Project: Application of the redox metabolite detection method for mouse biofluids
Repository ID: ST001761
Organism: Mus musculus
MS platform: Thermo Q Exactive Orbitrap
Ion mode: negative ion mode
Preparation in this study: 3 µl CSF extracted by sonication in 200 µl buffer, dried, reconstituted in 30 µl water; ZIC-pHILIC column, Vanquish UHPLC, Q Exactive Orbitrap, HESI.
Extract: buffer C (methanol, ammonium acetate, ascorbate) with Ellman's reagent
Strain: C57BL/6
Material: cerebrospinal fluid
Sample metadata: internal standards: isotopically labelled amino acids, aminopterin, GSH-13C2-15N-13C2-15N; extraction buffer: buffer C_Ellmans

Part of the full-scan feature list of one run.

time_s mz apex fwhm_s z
116 241.072 2.5e5 9 2
116 393.022 2.3e5 10 -
116 239.060 2.1e5 15 -
116 352.981 1.7e5 12 -
116 209.987 1.6e5 10 -
116 251.013 1.2e5 10 -
116 377.009 1.1e5 6 -
116 322.998 1.1e5 9 -
116 801.016 1.0e5 9 -
116 410.012 8.8e4 12 -
116 114.936 8.1e4 86 -
116 167.005 7.8e4 10 -
116 110.991 7.7e4 13 -
116 120.999 7.5e4 7 -
116 179.017 7.1e4 7 -
116 249.078 7.0e4 8 -
116 258.006 6.7e4 15 -
116 234.064 6.5e4 9 -
118 115.076 4.2e5 18 -
118 290.991 1.6e5 9 -
118 223.028 1.3e5 24 -
118 193.008 1.2e5 10 -
118 122.991 1.1e5 10 -
118 236.096 9.9e4 7 -
118 165.001 9.8e4 10 -
118 619.977 7.1e4 9 -
118 378.967 6.8e4 4 -
118 214.489 6.2e4 7 -
119 332.975 1.6e5 9 -
119 492.963 1.6e5 12 -
119 456.973 7.4e5 9 1
119 349.977 4.9e5 9 1
119 394.965 1.3e5 6 -
119 236.484 1.2e5 9 -
119 639.901 9.1e4 10 1
119 251.483 8.9e4 8 -
119 306.998 7.6e4 6 -
119 551.955 7.5e4 9 1
119 321.997 7.1e4 10 -
119 270.207 6.2e4 8 -
119 363.048 6.1e4 4 -
121 503.973 9.5e4 10 -
121 471.976 8.9e4 13 1
121 515.991 5.9e4 8 -
122 456.940 1.3e5 13 -
124 185.155 1.5e5 15 -
124 226.181 9.8e4 23 1
125 158.127 1.5e5 26 -
125 394.965 1.4e5 3 1
125 230.997 1.1e5 9 -
125 354.962 1.1e5 6 -
125 209.095 7.3e4 9 -
127 188.939 9.8e4 21 -
128 165.041 7.0e5 14 -
128 166.041 8.8e4 11 -
128 212.012 8.1e4 8 -
128 149.010 6.2e4 17 -
131 206.950 6.3e4 21 -
131 198.954 5.9e4 26 -
133 258.921 5.8e4 23 -
134 242.176 8.2e5 8 1
134 438.991 1.1e5 10 -
134 214.018 8.2e4 9 -
135 393.981 1.2e5 8 1
136 197.996 2.1e5 9 -
136 185.987 9.6e4 18 -
136 199.994 6.8e4 9 -
137 182.010 1.1e5 17 -
137 96.977 1.1e5 56 -
137 228.932 9.3e4 17 -
137 122.968 8.6e4 24 -
137 140.978 8.4e4 23 -
139 91.022 9.0e5 18 -
139 129.092 4.2e5 12 1
140 646.988 2.2e5 11 1
140 228.160 1.7e5 6 1
140 307.960 1.5e5 5 -
140 547.953 1.3e5 6 1
140 295.898 1.3e5 7 -
140 215.111 1.0e5 9 2
140 291.920 7.9e4 5 -
140 205.920 7.6e4 8 -
140 203.922 6.7e4 6 -
140 289.923 6.2e4 5 -
141 632.972 1.2e5 9 1
142 147.020 6.8e5 6 -
142 369.952 1.4e5 11 1
142 284.956 7.7e4 7 -
142 170.028 6.8e4 15 -
143 138.020 7.9e5 8 -
143 207.012 2.6e5 11 -
143 127.984 1.7e5 6 -
143 213.973 7.2e4 9 -
143 214.959 6.1e4 11 -
143 185.028 6.0e4 9 -
145 413.954 5.6e5 9 1
145 336.996 1.5e5 6 -
145 301.974 1.3e5 8 -
145 122.025 1.2e5 11 -
145 525.963 1.2e5 8 1
145 133.012 1.1e5 8 -
145 302.990 8.2e4 8 -
145 185.969 7.6e4 14 -
145 334.001 6.3e4 6 -
145 363.999 5.9e4 8 -
145 369.964 5.8e4 6 -
146 351.003 8.5e5 6 1
146 424.991 7.1e5 6 1
146 141.983 6.0e5 8 1
146 235.492 6.0e5 6 -
146 129.056 5.6e5 9 1
146 471.992 4.1e5 6 1
146 176.035 3.5e5 6 -
146 428.002 3.3e5 6 1
146 126.996 3.1e5 8 -
146 122.003 3.0e5 9 -
146 213.497 2.7e5 6 -
146 110.991 2.5e5 8 -
146 197.012 2.3e5 8 -
146 157.087 2.3e5 11 -
146 244.497 2.2e5 5 -
146 114.986 1.9e5 6 -
146 178.010 1.9e5 8 -
146 309.101 1.8e5 4 -
146 480.975 1.8e5 4 1
146 179.000 1.8e5 11 -
146 394.993 1.7e5 6 1
146 537.963 1.5e5 6 1
146 220.493 1.5e5 5 -
146 222.502 1.4e5 6 -
146 305.010 1.4e5 6 -
146 120.004 1.2e5 8 -
146 162.015 1.1e5 8 -
146 254.013 1.1e5 6 -
146 398.004 1.1e5 6 1
146 95.014 1.0e5 11 -
146 321.006 9.4e4 4 -
146 128.993 9.2e4 8 -
146 199.010 9.0e4 6 -
146 198.498 8.8e4 8 -
146 189.002 8.5e4 6 -
146 146.025 7.2e4 24 -
146 123.009 7.1e4 11 -
146 156.983 6.6e4 8 -
146 193.992 6.6e4 27 -
146 445.947 6.4e4 4 -
146 315.181 6.4e4 3 -
146 221.999 6.3e4 6 -
146 185.082 6.2e4 47 -
146 178.981 5.9e4 12 -
148 135.056 8.1e5 6 1
148 490.881 3.7e5 6 1
148 214.145 1.6e5 6 -
148 178.984 1.6e5 14 -
148 112.986 1.4e5 12 -
148 228.951 1.0e5 6 -
148 213.964 1.0e5 9 -
148 121.041 7.7e4 9 -
148 183.102 5.9e4 12 -
149 148.988 8.8e4 14 -
149 188.939 6.4e4 12 -
150 662.982 1.7e5 9 1
151 147.030 1.3e5 101 -
152 394.965 1.6e5 6 1
152 298.943 7.3e4 5 -
152 78.011 6.0e4 21 -
154 148.988 1.2e5 17 -
154 350.009 9.7e4 12 -
154 426.955 9.4e4 15 1
155 403.963 2.0e5 14 1
155 179.000 1.8e5 12 -
155 381.961 8.3e4 12 -
155 136.017 6.3e4 12 -
157 337.991 6.7e5 14 1
157 764.974 4.8e5 12 1
157 171.012 1.1e5 12 -
157 381.956 9.7e4 12 -
158 627.954 1.9e5 15 1
158 413.942 9.7e5 18 1
158 183.995 7.2e5 15 1
158 284.956 1.2e5 42 -
158 518.959 9.7e4 12 1
158 215.956 7.7e4 18 -
158 180.034 7.5e4 15 -
158 573.999 7.1e4 13 -
158 786.956 6.2e4 11 -
159 306.019 2.3e5 15 -
160 151.040 2.8e5 23 -
160 410.960 1.1e5 17 -
160 73.029 9.9e4 88 -
161 149.000 2.0e5 38 -
161 415.937 1.3e5 17 1
161 185.003 1.0e5 21 -
161 179.056 6.6e4 8 -
163 96.977 8.5e4 6 -
163 122.968 6.9e4 24 -
164 148.988 1.5e5 12 -
164 306.964 9.1e4 48 -
164 224.986 6.9e4 10 -
164 170.991 6.3e4 27 -
164 169.087 6.3e4 9 -
166 135.971 8.3e5 17 -
166 337.980 3.6e5 15 1
166 133.994 1.6e5 38 -
166 561.970 1.3e5 14 1
166 139.994 1.2e5 20 -
166 394.965 6.9e4 8 -
166 171.066 6.9e4 30 -
167 261.937 7.8e5 15 1
167 178.984 2.6e5 12 -
167 224.986 8.9e4 3 -
169 126.012 4.2e5 15 -
169 181.991 1.7e5 54 -
169 307.960 7.2e4 27 -
169 222.971 7.1e4 10 -
170 384.963 2.8e5 15 -
170 170.009 2.0e5 13 -
170 128.009 1.2e5 17 -
170 199.961 1.1e5 18 -
170 148.999 1.0e5 29 -
172 83.014 2.1e5 12 -
172 178.999 1.5e5 10 -
172 310.003 1.4e5 14 1
173 115.040 3.4e5 19 -
173 122.007 3.2e5 55 -
173 244.946 1.1e5 12 -
173 139.023 1.1e5 60 -
173 98.025 6.9e4 19 -
175 407.002 6.3e4 18 1
175 223.985 9.5e5 39 -
175 91.022 9.3e5 7 -
175 468.953 7.8e5 30 1
175 194.011 7.1e5 72 -
175 442.932 2.8e5 12 1
175 179.000 2.4e5 10 -
175 262.974 1.4e5 30 -
175 368.966 1.1e5 15 -
175 219.969 1.1e5 36 -
175 533.992 1.0e5 17 1
175 394.966 7.7e4 3 -
175 180.999 6.3e4 10 -
176 179.992 2.3e5 64 -
176 148.988 1.6e5 12 -
176 449.970 1.4e5 31 -
176 714.928 1.1e5 28 -
176 123.008 6.9e4 13 -
178 178.984 2.5e5 21 -
178 500.921 6.3e4 22 -
178 135.945 6.1e4 37 -
178 84.009 5.8e4 54 -
179 121.029 5.5e5 50 -
179 148.988 1.7e5 28 -
179 148.989 1.2e5 9 -
179 149.991 8.3e4 40 -
179 249.150 7.8e4 21 -
181 96.977 1.3e5 12 -
181 105.936 9.2e4 19 -
181 132.929 8.3e4 18 -
181 151.001 7.4e4 28 -
182 150.002 4.0e5 72 -
182 133.994 1.6e5 9 -
182 121.983 1.5e5 55 -
182 114.936 1.1e5 16 -
182 123.902 8.7e4 18 -
182 224.986 8.0e4 4 -
182 170.991 6.6e4 21 -
182 311.915 6.1e4 12 -
184 383.966 8.3e5 18 1
184 448.966 6.3e5 39 -
184 224.978 5.5e5 42 -
184 136.994 4.9e5 77 -
184 130.931 2.7e5 16 -
184 153.992 1.2e5 10 -
184 218.985 9.3e4 42 -
184 166.985 8.7e4 43 -
184 223.980 8.6e4 21 -
184 726.865 7.0e4 13 -
184 161.009 6.9e4 43 -
184 78.011 6.8e4 25 -
184 280.236 6.7e4 34 -
184 116.934 6.1e4 18 -
184 107.934 5.9e4 12 -
185 161.989 8.7e5 77 -
185 124.994 2.5e5 10 -
185 149.994 1.5e5 52 -
187 91.022 8.9e5 6 -
187 115.076 4.2e5 59 -
187 178.985 2.7e5 27 -
187 480.891 1.7e5 16 1
187 125.036 6.2e4 12 -
188 378.988 5.7e5 18 1
188 183.984 1.5e5 21 -
188 169.984 6.6e4 10 -
188 521.991 6.1e4 4 -
190 179.000 2.3e5 15 -
190 287.997 1.2e5 16 -
190 194.987 6.8e4 7 -
190 182.976 6.3e4 15 -
190 238.977 6.0e4 12 -
191 260.923 5.3e5 31 -
191 392.986 4.1e5 20 1
191 186.114 1.2e5 15 -
191 151.993 1.1e5 55 -
191 162.993 8.3e4 57 -
191 410.931 6.2e4 6 -
191 387.957 6.2e4 9 -
191 153.959 6.0e4 15 -
193 121.041 7.1e4 10 -
193 262.919 6.7e4 15 -
194 152.971 9.7e5 28 -
194 204.976 1.0e5 9 -
194 130.023 6.7e4 6 -
194 88.004 6.0e4 9 -
196 396.999 7.5e5 22 1
196 216.933 3.6e5 25 -
196 105.022 2.2e5 9 -
196 177.997 2.0e5 22 -
196 133.994 1.6e5 16 -
196 414.920 1.1e5 15 -
196 301.995 1.1e5 15 -
196 230.994 1.0e5 13 -
196 323.982 8.2e4 9 -
196 220.147 5.9e4 13 -
197 151.963 7.5e5 30 -
197 165.997 2.0e5 61 -
197 220.019 1.4e5 6 -
197 462.900 1.4e5 22 -
197 212.974 1.4e5 16 -
197 199.982 1.2e5 18 -
197 135.002 9.1e4 40 -
197 224.986 8.7e4 5 -
197 322.989 6.7e4 7 -
199 111.009 3.5e5 31 -
199 168.966 3.4e5 25 -
199 117.056 1.4e5 19 -
199 375.940 1.1e5 4 -
199 262.974 6.7e4 5 -
200 141.955 2.7e5 12 -
200 180.996 1.6e5 58 -
200 250.145 8.0e4 7 -
200 341.957 6.9e4 13 -
200 270.252 6.1e4 4 -
202 184.969 3.9e5 7 -
202 229.949 1.3e5 7 -
202 404.929 1.3e5 14 -
202 230.955 1.3e5 6 -
202 101.024 1.1e5 9 -
202 240.996 8.8e4 15 -
202 161.009 8.4e4 12 -
202 274.954 7.1e4 4 -
202 242.004 6.8e4 16 -
202 672.910 6.1e4 18 -
203 135.971 8.9e5 35 -
203 448.919 5.3e5 14 1
203 412.967 1.5e5 7 -
203 183.066 1.4e5 15 -
203 169.008 1.4e5 15 -
203 164.018 1.3e5 10 -
203 277.983 1.0e5 3 -
203 249.150 8.9e4 7 -
203 242.221 8.4e4 13 -
203 239.060 8.2e4 3 -
203 366.005 6.9e4 3 -
203 563.915 6.5e4 7 -
203 225.186 6.2e4 3 -
204 430.928 8.6e5 25 -
205 167.994 9.0e5 15 -
205 854.886 5.7e5 16 1
205 153.007 5.4e5 18 -
205 151.999 5.0e5 16 -
205 876.868 4.9e5 13 1
205 184.952 4.6e5 9 -
205 137.036 2.1e5 10 -
205 262.962 1.1e5 7 -
205 258.977 9.8e4 4 -
205 184.978 9.6e4 6 -
205 402.968 8.9e4 6 -
205 113.036 8.4e4 6 -
205 143.958 8.3e4 6 -
205 552.936 7.6e4 6 -
206 155.963 5.5e5 21 -
206 396.969 5.2e5 3 -
206 105.022 3.9e5 10 -
206 167.958 2.9e5 15 -
206 383.951 2.8e5 18 -
206 335.947 2.8e5 13 -
206 144.959 2.4e5 18 -
206 263.954 2.0e5 6 -
206 96.999 1.6e5 54 -
206 188.953 1.6e5 9 -
206 136.990 1.4e5 13 -
206 308.959 1.3e5 11 -
206 147.030 1.1e5 9 -
206 427.178 8.9e4 6 -
206 371.066 8.0e4 3 -
208 91.022 9.9e5 35 -
208 426.898 3.2e5 13 -
208 127.968 2.6e5 18 -
208 83.991 2.3e5 12 -
208 229.949 1.7e5 6 -
